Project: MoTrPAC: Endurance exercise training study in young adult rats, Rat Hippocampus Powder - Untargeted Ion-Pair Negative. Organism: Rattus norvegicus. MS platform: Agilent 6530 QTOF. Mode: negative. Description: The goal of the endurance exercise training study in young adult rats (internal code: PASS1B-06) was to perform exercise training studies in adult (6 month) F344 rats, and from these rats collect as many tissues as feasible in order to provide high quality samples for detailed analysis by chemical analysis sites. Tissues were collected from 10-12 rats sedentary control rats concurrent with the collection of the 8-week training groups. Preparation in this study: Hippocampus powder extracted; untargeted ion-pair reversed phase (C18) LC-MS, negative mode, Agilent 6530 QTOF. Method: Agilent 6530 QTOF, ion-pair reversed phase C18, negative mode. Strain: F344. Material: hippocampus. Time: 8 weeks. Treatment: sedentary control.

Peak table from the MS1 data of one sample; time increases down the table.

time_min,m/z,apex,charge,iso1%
15.41,679.424,1.7e3,-,-
15.41,435.252,1.7e3,-,-
15.41,1160.672,1.5e3,1,59
15.41,710.424,1.0e3,-,-
15.41,1169.596,9.8e2,-,-
15.43,438.295,4.7e3,-,-
15.43,999.640,4.6e3,1,59
15.43,818.512,4.0e3,1,42
15.43,774.564,2.8e3,-,-
15.43,1101.709,2.6e3,1,58
15.43,748.551,2.4e3,-,-
15.43,729.386,2.2e3,-,-
15.43,750.320,2.1e3,1,35
15.43,418.315,1.9e3,-,-
15.43,744.369,1.8e3,-,-
15.43,524.311,1.7e3,-,-
15.43,1071.680,1.6e3,1,42
15.43,774.486,1.6e3,1,71
15.43,696.386,9.5e2,-,-
15.43,698.269,9.3e2,-,-
15.44,1189.661,3.7e3,1,70
15.44,630.378,2.8e3,1,37
15.44,395.248,2.3e3,-,-
15.44,729.381,1.7e3,-,-
15.44,512.310,1.3e3,-,-
15.44,529.434,9.1e2,-,-
15.46,683.457,2.6e3,1,59
15.46,821.434,2.2e3,1,54
15.46,930.583,1.5e3,-,-
15.46,457.401,1.0e3,-,-
15.48,1008.223,4.3e3,1,37
15.48,633.352,3.6e3,1,45
15.48,494.214,3.1e3,1,32
15.48,253.217,2.5e3,-,-
15.48,655.472,2.4e3,1,62
15.48,933.556,2.3e3,1,62
15.48,497.188,2.2e3,-,-
15.48,335.221,1.5e3,-,-
15.48,509.147,1.1e3,-,-
15.48,603.438,1.0e3,-,-
15.48,707.392,9.4e2,-,-
15.49,1093.202,3.1e3,1,43
15.49,491.239,2.9e3,-,-
15.49,1178.177,2.4e3,-,-
15.49,439.275,1.6e3,-,-
15.49,639.434,1.4e3,-,-
15.49,338.195,1.2e3,-,-
15.49,576.217,1.2e3,-,-
15.49,775.566,1.1e3,-,-
15.51,684.298,4.9e3,1,37
15.51,769.276,2.3e3,-,-
15.51,984.152,1.8e3,1,36
15.51,681.324,1.7e3,-,-
15.51,678.397,1.7e3,-,-
15.51,544.282,1.6e3,-,-
15.51,681.372,1.3e3,-,-
15.51,725.321,1.3e3,-,-
15.51,483.299,1.3e3,-,-
15.51,854.254,1.3e3,-,-
15.51,939.232,1.1e3,-,-
15.53,743.448,1.5e3,1,56
15.53,725.390,1.0e3,-,-
15.54,521.263,3.7e3,1,30
15.54,906.581,2.1e3,1,44
15.54,537.321,2.0e3,-,-
15.54,606.239,1.9e3,-,-
15.54,359.267,1.7e3,-,-
15.54,691.216,1.7e3,-,-
15.54,422.261,1.4e3,-,-
15.54,579.440,1.4e3,-,-
15.54,738.430,1.3e3,1,62
15.56,485.144,4.6e3,1,21
15.56,552.217,4.5e3,1,22
15.56,861.170,1.3e3,-,-
15.56,994.538,1.2e3,-,-
15.56,776.194,1.2e3,-,-
15.56,643.144,1.2e3,-,-
15.56,925.541,1.0e3,-,-
15.56,643.237,9.7e2,-,-
15.56,880.568,9.5e2,-,-
15.56,1150.804,9.1e2,1,114
15.58,549.243,3.7e3,1,37
15.58,796.436,3.2e3,-,-
15.58,558.261,3.1e3,1,46
15.58,799.411,2.8e3,1,40
15.58,555.191,2.7e3,1,40
15.58,558.167,2.6e3,-,-
15.58,631.257,2.6e3,-,-
15.58,1037.680,2.4e3,1,77
15.58,909.559,2.3e3,1,88
15.58,883.542,2.0e3,1,64
15.58,793.461,1.9e3,1,52
15.58,762.505,1.8e3,1,71
15.58,546.283,1.7e3,-,-
15.58,1040.655,1.6e3,1,93
15.58,726.392,1.6e3,-,-
15.58,688.553,1.3e3,-,-
15.58,1049.841,1.1e3,-,-
15.59,541.326,2.0e3,-,-
15.59,634.223,1.6e3,-,-
15.59,716.236,1.5e3,-,-
15.59,640.167,1.4e3,-,-
15.61,390.268,3.9e3,-,-
15.61,511.305,3.8e3,-,-
15.61,470.257,3.7e3,1,39
15.61,609.278,2.8e3,1,37
15.61,971.866,1.5e3,1,81
15.61,782.568,1.4e3,-,-
15.61,552.337,1.3e3,-,-
15.61,637.194,1.2e3,-,-
15.61,482.168,1.0e3,-,-
15.61,641.393,9.8e2,-,-
15.63,1168.706,2.5e3,1,64
15.63,1124.679,2.1e3,1,59
15.63,812.581,2.0e3,-,-
15.63,873.502,1.8e3,1,68
15.63,636.385,1.3e3,-,-
15.63,609.348,1.2e3,-,-
15.63,132.924,1.2e3,-,-
15.64,130.944,2.6e3,-,-
15.64,983.646,2.3e3,1,50
15.64,575.374,2.2e3,-,-
15.64,589.388,1.7e3,1,46
15.64,596.362,1.6e3,-,-
15.64,520.312,1.4e3,1,51
15.64,538.349,1.4e3,-,-
15.64,1042.609,1.3e3,-,-
15.64,561.357,1.3e3,-,-
15.64,630.292,1.2e3,-,-
15.64,684.418,1.1e3,-,-
15.64,1068.625,1.1e3,1,52
15.64,538.423,1.1e3,-,-
15.64,699.386,1.1e3,-,-
15.64,870.541,9.9e2,-,-
15.64,410.162,9.1e2,-,-
15.66,947.587,4.9e3,1,63
15.66,605.455,3.2e3,1,52
15.66,1117.543,3.2e3,1,43
15.66,629.281,3.1e3,-,-
15.66,1032.567,3.1e3,1,59
15.66,626.307,2.7e3,1,53
15.66,433.286,2.0e3,-,-
15.66,823.614,1.8e3,-,-
15.66,711.286,1.5e3,-,-
15.66,714.256,1.2e3,-,-
15.66,312.172,1.2e3,-,-
15.66,448.278,1.2e3,-,-
15.66,812.590,1.1e3,-,-
15.66,708.310,9.5e2,-,-
15.66,422.264,9.2e2,-,-
15.68,279.233,3.4e3,-,-
15.68,571.338,3.0e3,1,60
15.68,364.211,1.7e3,-,-
15.68,634.339,1.7e3,-,-
15.68,361.237,1.7e3,-,-
15.68,957.630,1.5e3,1,82
15.68,1165.731,1.0e3,-,-
15.69,1057.142,4.0e3,1,39
15.69,568.356,3.5e3,-,-
15.69,564.367,3.5e3,1,37
15.69,1142.121,3.4e3,1,29
15.69,537.321,2.0e3,-,-
15.69,495.301,1.1e3,-,-
15.69,465.308,9.9e2,-,-
15.69,1036.625,9.6e2,-,-
15.71,626.347,2.1e3,1,53
15.71,998.167,1.8e3,-,-
15.71,438.297,1.1e3,-,-
15.71,923.525,9.6e2,1,70
15.71,822.274,9.4e2,-,-
15.74,396.146,1.0e3,-,-
15.76,480.310,4.9e3,-,-
15.76,389.307,2.8e3,-,-
15.76,565.287,1.2e3,-,-
15.76,635.337,9.5e2,-,-
15.78,540.366,3.8e3,1,30
15.78,952.402,3.2e3,1,36
15.78,627.433,3.1e3,1,37
15.78,805.440,2.8e3,1,66
15.78,549.288,1.3e3,-,-
15.78,869.559,1.1e3,1,77
15.78,974.174,9.1e2,-,-
15.79,670.331,4.6e3,-,-
15.79,806.620,1.4e3,-,-
15.79,622.378,1.2e3,-,-
15.79,713.295,1.0e3,-,-
15.79,931.524,9.1e2,1,82
15.81,464.313,4.5e3,1,35
15.81,415.307,2.7e3,-,-
15.81,584.380,1.4e3,-,-
15.81,634.270,1.3e3,-,-
15.81,798.273,1.0e3,-,-
15.81,668.353,1.0e3,-,-
15.81,505.346,9.9e2,-,-
15.83,940.001,1.3e3,-,-
15.84,329.249,2.9e3,-,-
15.84,596.357,1.8e3,-,-
15.84,541.334,1.0e3,-,-
15.86,1166.697,4.4e3,1,12
15.86,1032.367,2.0e3,-,-
